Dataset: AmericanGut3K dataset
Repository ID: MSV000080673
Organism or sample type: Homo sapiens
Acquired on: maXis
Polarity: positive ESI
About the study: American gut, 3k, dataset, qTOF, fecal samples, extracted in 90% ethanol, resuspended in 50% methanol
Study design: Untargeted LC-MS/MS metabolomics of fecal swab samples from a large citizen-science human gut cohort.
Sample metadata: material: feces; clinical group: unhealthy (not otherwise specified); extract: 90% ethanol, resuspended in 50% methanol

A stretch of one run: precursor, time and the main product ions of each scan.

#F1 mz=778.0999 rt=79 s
97.077   7, 157.082   100, 159.087   6, 159.113   22, 160.129   7, 389.960   6, 451.057   6, 497.936   6, 597.515   6, 613.160   6, 644.024   10, 644.191   10, 645.028   8, 735.202   8

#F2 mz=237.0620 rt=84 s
84.959   35, 114.055   6, 129.064   6, 146.095   11, 150.095   7, 161.011   79, 164.076   10, 174.105   9, 179.023   100, 191.116   8, 192.102   29, 197.031   33, 209.036   5, 219.057   7

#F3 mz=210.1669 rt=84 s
78.036   61, 86.096   58, 97.076   60, 111.054   35, 114.092   100, 123.089   46, 140.071   47, 151.072   54, 161.048   68, 163.124   39, 192.066   33, 193.103   49, 193.140   39, 201.052   37

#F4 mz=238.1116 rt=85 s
91.051   9, 110.082   8, 125.073   20, 149.060   9, 153.100   7, 161.011   81, 179.022   100, 181.026   8, 192.102   29, 197.035   10, 202.054   11, 206.101   9, 219.115   10, 238.108   15

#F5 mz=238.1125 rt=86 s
114.044   12, 120.077   22, 123.097   13, 133.019   25, 137.074   14, 161.013   75, 162.975   11, 165.056   14, 166.927   11, 179.023   100, 191.124   14, 192.097   31, 197.036   41, 210.125   12

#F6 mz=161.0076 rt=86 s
83.075   6, 84.959   100, 86.059   12, 114.111   6, 115.001   10, 117.981   7, 124.076   6, 126.091   6, 129.062   10, 131.002   7, 133.019   38, 143.000   8, 144.086   7, 158.949   5

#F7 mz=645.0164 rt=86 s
294.026   7, 301.149   10, 328.164   9, 380.898   7, 392.740   7, 415.126   8, 435.489   8, 471.156   7, 485.059   9, 527.403   10, 542.929   7, 554.627   7, 555.212   7, 645.013   100

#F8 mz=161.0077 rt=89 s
84.083   5, 84.959   100, 100.074   6, 102.967   7, 107.950   7, 116.077   8, 120.979   19, 125.063   9, 133.020   6, 133.962   6, 141.958   5, 151.027   27, 161.011   42

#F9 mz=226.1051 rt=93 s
103.123   6, 123.090   7, 124.099   6, 151.976   6, 154.049   10, 154.136   6, 167.076   6, 168.069   9, 180.111   7, 182.128   7, 207.055   7, 207.133   10, 208.111   6, 226.105   100

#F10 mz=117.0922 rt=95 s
76.019   8, 86.089   5, 86.971   5, 93.085   6, 96.033   4, 97.076   5, 98.019   5, 105.038   14, 109.076   4, 114.044   8, 117.091   100

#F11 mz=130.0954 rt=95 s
82.065   5, 84.081   7, 84.960   12, 86.972   9, 94.065   10, 96.069   6, 98.016   8, 104.056   7, 123.090   7, 130.097   100

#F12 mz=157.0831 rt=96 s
85.066   5, 86.095   6, 88.038   5, 93.069   6, 110.012   5, 110.058   7, 112.990   5, 124.991   6, 126.048   5, 127.007   5, 128.105   27, 140.066   8, 141.965   7, 157.082   100

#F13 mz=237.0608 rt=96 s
95.091   7, 107.051   11, 115.007   7, 132.081   7, 133.016   12, 133.084   11, 137.033   7, 146.099   16, 161.012   78, 169.132   7, 179.024   100, 192.098   17, 197.035   21, 209.104   9

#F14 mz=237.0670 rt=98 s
84.959   54, 126.061   12, 131.005   12, 132.079   12, 149.983   12, 151.028   18, 161.014   78, 165.067   11, 165.100   12, 169.038   13, 179.022   100, 192.103   24, 195.067   12, 197.035   18

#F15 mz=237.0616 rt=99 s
84.960   25, 98.090   8, 115.009   11, 121.102   6, 128.039   8, 132.081   6, 161.015   34, 166.085   7, 167.009   8, 178.083   8, 179.023   100, 192.101   14, 197.032   12, 198.047   7

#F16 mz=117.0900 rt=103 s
75.026   9, 81.047   7, 96.069   13, 99.044   20, 105.039   37, 107.026   17, 109.071   7, 110.083   26, 111.085   9, 114.039   26, 117.092   100

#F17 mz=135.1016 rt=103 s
87.035   15, 88.954   5, 95.017   6, 96.032   15, 105.038   85, 106.043   8, 109.868   8, 114.043   100, 115.007   5, 115.023   10, 123.047   5, 126.114   7, 126.943   6, 135.099   9

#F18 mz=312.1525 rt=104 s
100.082   6, 122.011   6, 157.086   7, 165.098   6, 191.162   9, 195.081   9, 197.130   7, 214.125   10, 230.017   7, 237.034   12, 239.138   7, 294.172   7, 295.202   6, 312.153   100

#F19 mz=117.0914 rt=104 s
75.026   12, 105.037   17, 114.044   24, 117.093   100

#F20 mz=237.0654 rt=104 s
84.959   26, 89.056   5, 101.112   5, 107.046   5, 125.023   5, 133.084   5, 161.011   42, 162.011   8, 178.091   11, 179.023   100, 180.021   6, 192.100   12, 197.032   19, 209.045   6

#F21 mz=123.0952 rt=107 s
78.984   3, 105.069   100, 106.074   11, 123.093   5

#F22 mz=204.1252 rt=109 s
75.045   5, 98.059   10, 113.058   12, 130.086   85, 131.072   8, 132.103   6, 145.089   3, 155.067   3, 168.100   3, 186.078   4, 204.123   100

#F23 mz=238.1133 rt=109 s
84.958   17, 101.106   11, 125.138   10, 132.082   16, 134.019   13, 154.080   13, 161.013   100, 174.089   9, 179.022   88, 180.025   11, 192.100   46, 197.034   19, 222.158   11, 234.894   12

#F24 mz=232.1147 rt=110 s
84.085   6, 95.062   6, 98.059   20, 100.081   5, 112.077   5, 114.088   4, 115.077   9, 129.082   14, 130.086   19, 171.996   5, 187.008   5, 213.124   10, 230.214   5, 232.118   100

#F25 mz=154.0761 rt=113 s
96.071   11, 100.073   10, 105.037   19, 114.043   11, 116.049   9, 118.092   8, 119.091   10, 124.008   7, 125.039   7, 133.022   11, 134.060   7, 138.093   8, 152.002   8, 154.075   100

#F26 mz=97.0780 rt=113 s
82.019   11, 97.076   100

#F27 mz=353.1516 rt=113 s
109.916   7, 115.009   13, 123.956   6, 133.017   8, 163.062   6, 191.065   19, 209.070   22, 219.053   100, 237.064   84, 238.069   10, 281.121   6, 307.149   19, 351.149   9, 353.150   7

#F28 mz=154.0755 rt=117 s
77.062   7, 105.037   27, 107.946   7, 113.036   6, 114.043   32, 118.095   12, 119.058   6, 123.054   6, 125.052   6, 132.097   7, 133.053   9, 134.058   20, 144.020   6, 154.076   100

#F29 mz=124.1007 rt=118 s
80.060   14, 84.961   14, 91.018   16, 95.079   29, 105.040   100, 107.077   13, 113.035   16, 114.045   60

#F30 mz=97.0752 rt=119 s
96.994   8, 97.009   9, 97.076   100

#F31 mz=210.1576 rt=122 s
78.996   12, 84.074   11, 107.050   9, 121.066   12, 124.075   9, 131.006   9, 154.075   9, 163.109   9, 167.083   9, 173.957   9, 175.032   9, 189.043   9, 192.005   12, 210.160   100

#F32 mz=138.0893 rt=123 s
95.062   11, 103.007   8, 120.025   27, 126.051   12, 138.093   100

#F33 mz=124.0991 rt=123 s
79.041   4, 83.059   25, 94.015   4, 95.059   4, 96.033   4, 96.069   5, 105.039   10, 106.077   3, 107.084   5, 110.085   6, 112.042   3, 114.042   37, 121.052   3, 124.098   100

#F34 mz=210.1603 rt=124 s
114.088   4, 135.095   6, 137.072   3, 150.078   4, 158.094   4, 160.963   5, 166.111   3, 172.077   3, 173.047   3, 181.094   3, 193.130   6, 199.958   4, 204.100   4, 210.159   100

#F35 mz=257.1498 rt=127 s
98.059   68, 99.064   4, 110.061   4, 112.073   3, 128.070   56, 129.072   6, 130.085   28, 131.090   3, 154.080   3, 157.084   6, 160.099   3, 184.100   6, 239.141   11, 257.150   100

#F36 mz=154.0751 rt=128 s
96.034   9, 102.110   2, 105.038   20, 114.044   32, 115.010   2, 118.097   3, 125.050   4, 125.963   2, 133.016   6, 134.060   15, 135.065   2, 136.107   2, 145.104   6, 154.075   100

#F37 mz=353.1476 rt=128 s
171.033   4, 173.051   4, 183.115   4, 189.042   12, 191.059   39, 207.053   6, 209.070   13, 219.054   100, 220.057   5, 237.064   94, 238.066   6, 307.145   31, 308.138   4, 353.145   10

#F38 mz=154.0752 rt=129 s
87.030   2, 96.032   7, 98.096   2, 105.037   32, 112.991   3, 113.998   2, 114.044   51, 118.095   2, 125.055   9, 129.075   2, 133.017   3, 134.059   21, 145.108   5, 154.075   100

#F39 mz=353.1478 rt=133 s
112.992   5, 171.033   7, 173.047   11, 189.044   9, 191.059   31, 192.063   5, 207.053   5, 209.068   17, 217.129   4, 219.053   100, 220.056   12, 237.065   85, 307.142   28, 353.148   6

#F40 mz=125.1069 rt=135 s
83.059   3, 84.082   5, 84.958   1, 95.058   2, 96.067   1, 98.100   1, 102.948   1, 105.038   2, 107.058   1, 110.084   2, 111.090   1, 114.043   3, 123.087   1, 125.107   100

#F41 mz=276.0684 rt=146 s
84.080   4, 86.095   4, 98.057   4, 102.055   4, 146.058   5, 188.074   8, 194.130   4, 201.124   5, 209.130   4, 229.160   4, 232.081   5, 258.060   6, 259.109   4, 276.069   100

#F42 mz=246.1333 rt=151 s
86.099   11, 98.059   16, 100.076   10, 102.090   9, 112.074   28, 113.058   9, 115.076   11, 117.055   9, 130.085   100, 144.062   18, 198.111   13, 200.090   13, 227.139   11, 246.134   58

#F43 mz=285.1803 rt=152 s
89.058   100, 90.062   17, 107.071   6, 133.086   68, 134.090   19, 135.090   9, 155.087   5, 177.114   35, 178.111   5, 195.122   11, 208.141   5, 239.150   15, 283.176   25, 285.179   23

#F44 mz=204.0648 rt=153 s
82.031   9, 100.076   9, 118.071   8, 130.068   12, 131.071   9, 165.143   10, 181.127   10, 182.044   12, 186.014   10, 186.055   100, 187.063   12, 189.141   10, 190.107   9, 204.065   37

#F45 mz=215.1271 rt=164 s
86.099   4, 113.107   3, 120.089   4, 124.081   4, 132.104   3, 140.067   5, 142.121   5, 146.038   4, 152.136   5, 164.111   3, 184.032   3, 189.042   5, 208.135   4, 215.124   100

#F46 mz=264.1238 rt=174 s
110.062   16, 112.111   8, 119.049   15, 121.028   42, 126.090   13, 166.050   14, 191.070   10, 200.105   9, 200.126   20, 228.111   11, 241.146   12, 246.109   35, 249.136   7, 264.122   100

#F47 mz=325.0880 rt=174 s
97.076   14, 132.099   15, 136.075   14, 144.105   12, 145.131   13, 154.089   12, 189.034   18, 237.036   26, 245.054   12, 269.141   12, 306.183   13, 307.121   12, 323.165   26, 325.091   100

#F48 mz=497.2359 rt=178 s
437.234   12, 438.238   8, 495.240   100, 497.237   78

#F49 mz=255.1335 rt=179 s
98.060   31, 105.068   19, 122.057   11, 140.072   15, 154.084   12, 158.083   14, 164.068   19, 165.078   11, 174.090   20, 182.082   98, 195.103   11, 239.152   14, 240.130   21, 255.136   100

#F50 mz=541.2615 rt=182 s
127.087   2, 137.073   2, 142.051   2, 165.067   2, 166.086   2, 182.096   2, 208.095   2, 316.128   2, 341.063   1, 366.090   2, 524.236   2, 539.195   1, 539.269   3, 541.261   100

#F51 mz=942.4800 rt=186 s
199.106   25, 227.104   22, 257.138   13, 281.138   13, 340.183   13, 342.126   19, 399.213   14, 455.212   19, 457.227   17, 486.251   56, 487.256   20, 683.322   33, 796.392   16, 942.476   100

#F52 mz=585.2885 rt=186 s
89.059   2, 97.082   2, 173.081   2, 200.138   2, 210.157   2, 243.123   2, 279.141   2, 298.139   2, 306.168   2, 397.719   2, 429.200   2, 505.133   2, 583.292   8, 585.288   100

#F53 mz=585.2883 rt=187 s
525.287   14, 583.292   100, 585.287   51

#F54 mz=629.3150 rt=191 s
167.099   3, 253.095   3, 271.081   3, 335.158   4, 384.716   3, 417.289   3, 569.321   8, 595.078   3, 613.337   3, 626.256   5, 626.380   3, 627.264   5, 627.320   31, 629.316   100

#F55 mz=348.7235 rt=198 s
80.054   9, 87.043   7, 89.059   100, 102.068   9, 124.080   11, 133.085   91, 134.089   6, 155.099   25, 177.112   51, 199.123   23, 221.137   30, 243.154   8, 340.213   15, 340.710   6

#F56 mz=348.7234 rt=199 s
87.045   9, 89.059   90, 102.067   13, 124.081   11, 133.085   100, 146.094   12, 155.098   30, 166.089   7, 177.113   64, 199.127   18, 221.140   21, 243.151   8, 340.211   15, 340.710   6

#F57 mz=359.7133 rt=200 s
89.058   86, 133.085   100, 144.078   32, 155.098   16, 166.091   45, 177.108   39, 188.103   17, 209.111   16, 210.120   22, 232.129   22, 254.148   21, 337.167   14, 340.715   15, 351.207   27

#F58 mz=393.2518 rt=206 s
80.053   6, 89.059   100, 102.067   15, 124.081   13, 133.086   91, 146.093   7, 155.099   37, 166.092   5, 177.113   57, 199.125   23, 221.138   23, 243.150   15, 384.233   18, 393.248   7

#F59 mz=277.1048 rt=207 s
85.076   6, 121.027   7, 162.110   7, 170.045   7, 178.069   7, 180.101   6, 184.073   8, 190.085   11, 212.103   6, 213.097   6, 219.052   8, 234.131   6, 249.104   6, 277.106   100

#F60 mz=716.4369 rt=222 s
89.059   39, 133.086   94, 177.112   36, 393.205   16, 437.233   19, 481.271   14, 699.414   33, 699.911   33, 707.922   100, 708.427   42, 708.929   29, 709.433   18, 710.399   36, 716.433   50
